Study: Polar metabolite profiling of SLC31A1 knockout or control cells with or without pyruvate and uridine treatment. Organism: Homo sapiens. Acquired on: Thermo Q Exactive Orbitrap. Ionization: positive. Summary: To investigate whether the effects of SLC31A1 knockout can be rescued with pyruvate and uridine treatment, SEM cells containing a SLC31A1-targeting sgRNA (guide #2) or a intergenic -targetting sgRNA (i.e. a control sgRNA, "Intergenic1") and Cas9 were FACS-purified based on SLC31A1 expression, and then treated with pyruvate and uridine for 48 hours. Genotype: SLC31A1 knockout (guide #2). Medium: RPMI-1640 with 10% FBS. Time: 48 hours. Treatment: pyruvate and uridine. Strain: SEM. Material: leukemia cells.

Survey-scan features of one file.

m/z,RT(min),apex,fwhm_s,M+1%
354.083,8.07,4.1e5,9,-
296.097,8.07,3.3e5,54,-
174.076,8.07,3.0e5,57,-
364.097,8.07,2.7e5,6,-
295.084,8.07,2.4e5,34,-
326.088,8.07,2.4e5,16,-
376.133,8.07,2.3e5,55,-
139.039,8.07,1.9e5,33,-
147.029,8.07,1.5e5,15,-
405.112,8.07,1.5e5,30,-
176.055,8.07,1.5e5,24,-
205.082,8.07,1.2e5,39,-
242.066,8.07,1.2e5,43,-
394.144,8.07,1.1e5,21,-
161.092,8.07,8.9e4,15,-
290.098,8.07,8.4e4,28,-
157.050,8.07,7.6e4,45,-
215.103,8.07,6.7e4,9,-
315.080,8.10,2.9e5,25,-
304.065,8.10,2.7e5,21,-
291.052,8.10,2.4e5,12,-
188.092,8.10,1.8e5,19,-
407.081,8.10,1.7e5,28,-
602.155,8.10,1.5e5,31,-
308.078,8.10,1.5e5,13,-
410.071,8.10,1.4e5,13,-
482.094,8.10,1.2e5,13,-
284.097,8.10,7.9e4,12,-
363.139,8.10,6.8e4,54,-
355.063,8.10,6.6e4,6,-
218.066,8.12,2.3e5,30,-
264.071,8.12,1.4e5,33,-
333.080,8.12,1.3e5,22,-
303.068,8.12,1.1e5,28,-
241.082,8.12,8.4e4,51,-
313.033,8.12,7.9e4,13,-
318.080,8.12,7.1e4,27,-
191.981,8.15,1.5e5,12,-
287.076,8.15,1.1e5,13,-
331.064,8.15,7.6e4,19,-
